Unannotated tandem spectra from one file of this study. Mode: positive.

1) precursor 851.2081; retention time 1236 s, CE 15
445.0815:100
385.0604:48
384.0965:33
463.0924:23
499.1443:15
357.0653:13
472.1128:10
517.1543:9
427.0707:8
403.0708:7
391.0190:6
383.0812:5
366.0700:4
341.0703:4
436.0775:4
501.0705:3
519.0842:3
231.1011:2

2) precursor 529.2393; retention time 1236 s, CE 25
275.1642:100
353.2297:44
177.0911:31
257.1536:24
61.0398:18
247.1695:12
293.1748:10
353.1350:8
277.0709:7
353.0863:5
353.1983:5
161.0598:5
353.1727:4
137.0598:3
371.1149:3
189.0911:3
149.0599:3
353.2671:3
371.2113:2
300.2039:2
335.1889:2
299.1645:2

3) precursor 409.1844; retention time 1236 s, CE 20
409.1844:100
233.1581:6
233.1156:3
213.0423:2
213.0098:1
378.2603:1
233.0694:1
176.9852:1
331.0016:1
54.9074:1
259.1167:1
328.1614:1
316.3667:1
278.0091:1
293.9606:1
152.0829:1
81.9659:1
150.1125:1
108.0369:1
147.8278:1

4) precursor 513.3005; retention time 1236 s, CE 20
513.3007:100
333.2065:8
337.2371:8
415.3055:4
337.0949:4
337.1999:3
335.2193:2
437.7787:2
337.1311:2
319.2268:2
336.2235:2
301.2162:2
490.1451:2
212.8809:2
408.9343:2
473.1668:2
211.9751:2
263.7998:2
363.8228:2
473.1346:1
99.8805:1

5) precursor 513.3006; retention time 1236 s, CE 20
513.3007:100
415.3043:16
337.2366:11
333.2068:10
195.0765:6
351.1489:4
407.1388:4
309.1384:3
319.2273:2
301.2161:2
291.1271:2
314.1142:2
337.1995:2
340.2731:2
204.0870:2
337.1648:2
410.1586:2
414.3031:2
337.1439:2
467.1570:2
337.0963:1
245.9207:1

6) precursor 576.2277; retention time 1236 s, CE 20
365.1594:100
161.1325:25
400.2127:7
335.0607:5
347.1482:4
285.1483:4
89.0596:4
329.1382:4
159.0286:4
301.1432:3
133.0861:3
141.0180:3
400.2470:3
382.1978:2
113.0234:2

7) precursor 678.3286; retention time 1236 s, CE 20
678.3289:100
502.2957:91
444.2030:24
484.2856:15
248.1680:15
426.1916:12
231.1417:11
206.0932:5
55.9424:5
82.9794:4
409.9745:4
95.9233:4
125.9789:4
119.8960:4
349.3147:4
266.2936:4
363.1484:4
444.6707:4
119.8794:3
206.1275:3
309.0228:3
393.0984:3

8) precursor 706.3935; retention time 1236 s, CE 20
593.3344:100
706.3938:32
414.2144:29
248.1683:18
231.1416:15
178.2272:5
468.2509:5
593.3897:4
243.7679:4
420.2281:4
185.0965:4
445.4200:4
497.0478:3
538.6418:3
163.9372:3
191.9193:3
229.1654:3
283.0104:3
477.6851:3
59.0703:3
82.0026:3
135.0946:2

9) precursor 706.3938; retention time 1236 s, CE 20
593.3342:100
706.3930:57
414.2144:38
248.1682:29
231.1416:17
289.1293:4
581.3034:4
178.2152:4
504.2637:3
277.1188:3
468.2498:3
63.9048:2
303.1708:2
370.2241:2
114.0661:2
180.1022:2
578.2585:2
270.8810:2
557.2378:2
284.9811:2
277.8674:2
453.7651:2

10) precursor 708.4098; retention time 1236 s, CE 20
595.3500:100
89.0597:5
426.2419:4
481.0481:4
420.2551:3
104.9893:3
175.9218:3
323.7190:3
261.7372:3
83.9816:3
473.4822:3

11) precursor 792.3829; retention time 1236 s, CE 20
248.1680:100
231.1415:100
89.0597:5
178.2285:5
400.0544:4
551.4113:3
206.1371:3
382.3888:3
738.6781:3
292.8226:3
224.8834:3
164.9733:3
640.2863:3
505.8999:3
523.3071:3
618.9866:3
408.2030:3
621.4738:3
460.3903:3
573.3259:3
94.0403:2

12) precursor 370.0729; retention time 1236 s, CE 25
285.0565:100
262.0403:83
257.0251:19
305.0702:16
275.0358:14
323.0810:12
234.0091:9
272.2093:6
185.0965:6
261.0426:5
347.0809:4
261.0808:4
272.0361:3
303.0670:3
329.0707:3
326.0823:3
276.0194:3
287.0599:3
290.1391:2
280.0504:2
273.0207:2

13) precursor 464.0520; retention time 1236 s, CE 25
348.0411:100
360.0412:37
388.0360:34
262.0401:32
376.0359:24
289.0274:22
168.1023:22
185.0965:21
304.0510:18
406.0467:13
307.0387:11
290.0356:10
334.0258:10
261.0427:7
339.2697:7
344.0472:7
308.0473:6
404.0309:5
288.1607:5
434.0420:5
251.9681:5
316.0509:5

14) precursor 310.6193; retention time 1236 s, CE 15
287.1980:100
232.9950:91
290.1069:86
190.9848:76
281.1015:67
299.1121:42
272.0961:38
98.9750:31
214.9844:27
172.9742:25
251.0052:24
85.0283:20
275.0048:18
116.9852:15
288.2015:14
260.0964:13
170.9950:11
275.1018:11
208.9950:8
256.9943:6
269.1882:6
248.0969:5

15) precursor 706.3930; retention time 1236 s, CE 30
414.2137:100
289.1297:67
383.1604:39
370.2238:28
372.2032:27
344.1731:26
74.0714:26
706.3924:21
508.2446:19
581.3075:18
468.2497:15
593.3334:15
343.1654:13
328.2133:12
469.2569:11
247.1077:9
245.1399:8
464.2546:7
538.3025:6
520.2924:4
271.1192:4
275.1757:4

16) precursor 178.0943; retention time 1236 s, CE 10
178.0942:100
155.9747:3
137.9642:2
150.0992:2
154.9355:1
154.9999:1
136.9247:1
122.1043:1
114.0371:1
155.0540:1
88.0215:1
137.0359:1

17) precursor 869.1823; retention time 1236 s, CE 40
261.0425:100
185.0966:55
306.0405:53
275.0218:41
305.0326:37
288.0290:32
259.0266:23
316.0357:21
260.0345:20
307.0479:18
293.0327:14
275.0667:7
409.1844:7
279.0515:7
491.6796:7
576.1503:7
209.7552:7
280.8346:6
610.5509:6
108.8852:6
263.1752:6
551.0868:6

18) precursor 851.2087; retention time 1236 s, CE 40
287.0598:100
305.0703:50
323.0810:41
185.0966:31
278.0544:26
261.0804:25
357.0653:23
329.0703:22
269.0493:18
347.0813:17
243.0697:13
499.1439:8
385.0601:6
259.0650:5
311.0591:5
279.0910:4
413.0226:4
186.9916:4
294.0684:3
144.9812:3
326.0650:3
296.0648:3

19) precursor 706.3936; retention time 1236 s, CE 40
344.1729:100
343.1650:47
383.1603:27
289.1297:13
74.0712:10
468.2499:9
231.1412:7
328.2135:6
153.1271:5
469.2563:4
534.8796:4
160.1244:3
245.1399:3
365.1480:3
349.9621:3
203.1288:3
502.3795:3
126.0913:3
67.9132:3
103.0666:3
206.7590:3
608.4090:3

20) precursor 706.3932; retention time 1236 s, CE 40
344.1729:100
343.1652:40
383.1598:30
289.1292:15
74.0714:13
328.2130:7
468.2492:6
372.2028:6
414.2123:5
245.1396:4
231.1414:4
153.1272:4
365.1496:3
180.1016:3
339.1714:3
416.9706:3
469.2574:3
271.1197:3
135.1167:3
593.3326:3
513.4053:2
464.2571:2

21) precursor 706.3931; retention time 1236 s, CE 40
344.1731:100
343.1656:44
468.2492:10
383.1602:9
178.2258:6
289.1299:4
537.0692:4
639.7828:4
619.1713:4
695.7766:4
167.0854:4
352.6631:4
458.0982:4
583.1537:3
674.3671:3
236.0240:3
128.9618:3
311.1675:3
436.4000:3
481.4572:3
602.0673:3
195.8538:2

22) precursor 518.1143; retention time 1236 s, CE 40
185.0965:100
262.0403:47
261.0321:30
289.0275:25
307.0382:15
260.0234:14
290.0353:13
308.0461:6
186.0999:5
360.1483:4
275.0120:3
276.0214:3
278.0351:3
170.0729:3
428.1199:3
306.0327:3
271.0289:2

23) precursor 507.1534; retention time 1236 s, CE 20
507.1536:100
349.1325:52
331.1520:20
331.1228:9
391.1432:5
367.1432:5
447.1332:4
372.1488:4
331.1882:3
331.2254:1

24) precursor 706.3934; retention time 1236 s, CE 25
414.2140:100
706.3929:35
289.1299:35
593.3339:25
370.2242:15
383.1605:12
372.2034:12
581.3066:11
74.0715:11
508.2446:9
344.1734:7
468.2499:7
469.2574:5
328.2135:4
343.1655:4
247.1081:3
464.2549:3
245.1400:3
538.3028:3
275.1757:2

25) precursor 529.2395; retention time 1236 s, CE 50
177.0910:100
137.0598:56
61.0398:45
371.1140:29
163.0754:22
353.2301:16
161.0597:14
257.1541:12
189.0910:11
335.1898:9
191.1066:8
217.0349:8
203.0703:6
149.0597:6
175.0753:5
201.0909:5
233.0812:5
81.0698:4
317.1792:4
293.1432:4
247.1690:4
353.1046:4

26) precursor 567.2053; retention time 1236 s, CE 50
185.0421:100
229.1200:86
349.1327:9
199.0209:8
167.0854:8
226.0683:8
231.0912:7
268.1609:7
490.7233:6
336.0762:6
84.0060:6
254.1065:6
368.6929:6
336.1708:6
371.3829:6
188.8899:6
56.9648:6

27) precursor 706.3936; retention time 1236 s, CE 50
344.1732:100
343.1654:66
285.1603:20
271.1444:6
180.1020:6
383.1603:5
191.8249:5
167.0854:5
108.0861:5
68.0931:4
548.1063:4
605.4022:4
192.1367:4
663.2501:4
66.9500:4
60.0538:4
116.8514:4
632.2936:4
165.8302:4
458.2700:4
117.8482:4
168.0249:3

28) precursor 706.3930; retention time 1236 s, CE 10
706.3922:100
593.3335:30
414.2138:2
248.1682:1

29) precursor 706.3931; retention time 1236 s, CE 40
383.1605:100
289.1298:47
344.1733:40
74.0715:27
343.1655:23
328.2135:21
372.2034:15
365.1498:13
339.1693:12
229.1086:11
245.1399:11
414.2141:10
271.1192:10
247.1078:8
370.2241:8
538.3021:6
508.2447:6
203.1294:5
357.1810:5
465.2741:5
464.2557:4
323.1393:4

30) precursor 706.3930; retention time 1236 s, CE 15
706.3923:100
593.3334:32
414.2138:15
248.1680:1

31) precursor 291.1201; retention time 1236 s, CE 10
291.1201:100
291.1940:2
291.1410:1

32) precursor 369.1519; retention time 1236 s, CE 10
369.1519:100
324.0784:1

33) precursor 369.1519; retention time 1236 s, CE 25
369.1519:100
223.0938:11
169.0467:4
290.1385:2
269.0112:2
189.0542:2
151.1113:2
201.1118:2
241.1043:2
306.0680:1
324.0786:1
102.0909:1
224.0971:1
183.1012:1

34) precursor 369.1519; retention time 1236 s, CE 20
369.1519:100
223.0938:3
290.1386:2
269.0111:1
324.0785:1
169.0467:1
306.0680:1
102.0908:1
189.0543:1
151.1112:1

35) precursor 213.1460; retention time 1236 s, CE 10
213.1461:100
172.9767:3
190.9867:2
98.9749:1
190.0030:1
116.9856:1
172.9563:1
195.1378:1
208.0141:1
185.1035:1
195.1229:1

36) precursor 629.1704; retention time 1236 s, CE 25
250.0749:100
231.1015:44
185.0960:15
338.0911:14
259.0802:12
385.0595:9
271.0904:6
232.1048:4
445.0807:3
383.0801:3
329.0862:3
341.0696:2
426.1096:2
463.0911:2
357.0647:2

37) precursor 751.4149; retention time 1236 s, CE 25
180.1019:100
447.2356:32
293.1862:16
305.1863:12
181.0972:7
168.1019:3

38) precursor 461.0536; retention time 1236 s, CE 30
185.0963:100
345.0422:92
299.0368:32
357.0423:24
303.0316:20
327.0317:19
373.0373:17
259.0418:15
385.0373:14
285.1466:12
287.0368:10
241.0312:10
311.0368:8
339.0320:8
301.0521:6
317.0471:4
331.0267:4
313.0520:4
284.1728:3
403.0482:3
401.0317:3
174.9691:3

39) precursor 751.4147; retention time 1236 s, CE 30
180.1018:100
293.1860:15
447.2353:14
168.1018:7
181.0970:5
322.1518:2

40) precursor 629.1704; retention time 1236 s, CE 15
426.1071:100
338.0910:69
250.0750:26
231.1016:17
445.0811:3
329.0860:3
259.0802:2

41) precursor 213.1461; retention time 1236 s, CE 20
213.1461:100
98.9748:5
172.9768:5
116.9855:4
166.9873:3
157.1009:3
149.9400:3
171.1168:3
185.1033:3
190.9873:2
134.9961:2
148.9766:2
185.1323:1
143.0852:1
131.9294:1
149.9607:1
154.9661:1
208.0140:1
81.0693:1
173.0006:1
95.0850:1
190.0071:1

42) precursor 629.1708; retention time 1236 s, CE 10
426.1073:100
338.0912:9
231.1016:3
427.1095:3

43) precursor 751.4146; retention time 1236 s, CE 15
447.2355:100
305.1864:51
180.1022:45
293.1862:9
306.1816:9
597.3662:5
181.0975:4
751.4146:3
446.2419:3

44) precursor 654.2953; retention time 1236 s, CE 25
231.1417:100
248.1683:38
153.1276:4
171.1380:2

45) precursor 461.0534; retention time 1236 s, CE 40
185.0963:100
299.0367:26
259.0418:12
345.0422:9
241.0312:8
327.0316:6
311.0367:6
284.0132:6
303.0316:3
287.0366:3
339.0317:3
357.0422:2
296.0136:2

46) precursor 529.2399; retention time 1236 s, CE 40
353.2303:100
177.0913:52
61.0399:20
137.0600:17
257.1539:17
371.1144:16
275.1645:10
163.0756:8
247.1695:7
189.0915:7
161.0599:6
335.2202:5
225.1099:4
217.0335:4
335.1892:4
149.0600:4
162.1126:3
353.1742:3
191.1068:3
85.0286:3
201.0913:3
233.0811:3

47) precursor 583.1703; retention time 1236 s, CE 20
377.0392:100
395.0498:76
232.9971:31
317.0183:31
583.1737:30
219.0177:24
407.1462:23
359.0286:23
299.0075:22
289.0231:19
261.0282:16
259.0126:16
201.0072:14
275.0079:12
287.0075:12
293.0180:12
271.0127:9
243.0175:9
425.1486:6
251.0076:6
255.0174:5
133.0858:5

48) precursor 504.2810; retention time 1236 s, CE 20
328.2486:100
504.2809:97
269.1751:8
227.0706:6
328.1555:3
329.1364:3
328.1902:2
85.0286:2

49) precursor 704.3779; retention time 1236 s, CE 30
579.2934:100
343.1658:37
536.2876:26
455.2170:24
580.3012:23
287.1144:10
414.2144:10
454.2095:10
74.0716:9
591.3186:8
289.1300:8
412.1988:7
411.2027:7
466.2345:6
185.0965:5
423.1677:4
382.1528:4
467.2426:4
337.1555:4
372.2040:3
370.2244:3
302.1496:3

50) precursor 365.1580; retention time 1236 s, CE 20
365.1580:100
365.1946:5
365.2861:3

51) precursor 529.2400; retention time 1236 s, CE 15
275.1644:100
293.1750:83
353.2297:14
61.0397:8
177.0911:5
317.1751:5
257.1538:4
433.1863:3
353.1360:3
353.1733:2

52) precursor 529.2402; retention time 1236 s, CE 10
293.1751:100
275.1646:55
353.2306:8
317.1750:6
469.2072:3
61.0397:3
353.2056:3
433.1853:3

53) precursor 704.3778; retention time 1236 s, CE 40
343.1658:100
536.2876:92
411.2035:36
382.1530:30
74.0716:28
455.2174:27
579.2938:23
381.1453:21
337.1551:20
454.2092:19
423.1667:18
289.1300:13
287.1142:13
412.1855:8
523.2555:7
344.1739:7
309.1239:6
466.2346:6
537.2694:6
580.3016:6
328.2138:5
180.1024:5

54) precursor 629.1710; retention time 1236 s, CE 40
250.0753:100
185.0964:63
231.1019:38
259.0806:22
323.0806:17
271.0904:12
357.0650:9
347.0806:5
85.0286:5
186.0998:5
346.0967:4
383.0807:4
158.0729:3
232.1052:3
341.0701:3
385.0598:3
131.0342:3
113.0236:3
305.0700:3
281.0938:3
261.0801:2
237.0857:2

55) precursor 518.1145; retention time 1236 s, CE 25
262.0405:100
474.1259:67
518.1147:65
289.0276:60
185.0965:55
290.0354:45
307.0381:33
308.0463:23
260.0243:16
430.1350:11
428.1192:11
276.0200:10
306.0384:7
278.0357:5
280.0510:5
402.1043:5
261.0316:3
444.1147:3
330.0543:3
288.0192:3
472.1099:3
316.0358:2

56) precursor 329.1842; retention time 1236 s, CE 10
329.1842:100

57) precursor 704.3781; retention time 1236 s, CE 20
579.2934:100
704.3774:63
591.3184:45
412.1989:24
414.2142:22
580.3006:14
185.0964:12
455.2171:4
289.1299:3
287.1146:3

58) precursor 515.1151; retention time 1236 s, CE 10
515.1149:100
469.1764:1

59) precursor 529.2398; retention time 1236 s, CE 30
353.2301:100
275.1644:80
177.0913:64
257.1539:40
61.0399:28
247.1696:17
371.1150:16
137.0601:12
353.2001:9
353.1727:8
189.0911:8
161.0599:8
353.0889:7
149.0599:6
277.0708:6
353.1355:5
163.0754:5
335.1900:5
203.0706:4
358.1781:3
162.1127:3

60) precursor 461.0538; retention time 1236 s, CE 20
345.0424:100
285.1462:31
357.0424:24
373.0374:24
385.0375:18
401.0323:15
185.0964:11
303.0319:10
403.0485:8
327.0319:7
415.0476:7
331.0272:4
461.0534:4
397.0380:4
443.0431:4
359.0221:4
431.0426:4
399.0532:3
287.0368:3
284.1736:3
284.1919:3
381.0426:3

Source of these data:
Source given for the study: Homo sapiens
Data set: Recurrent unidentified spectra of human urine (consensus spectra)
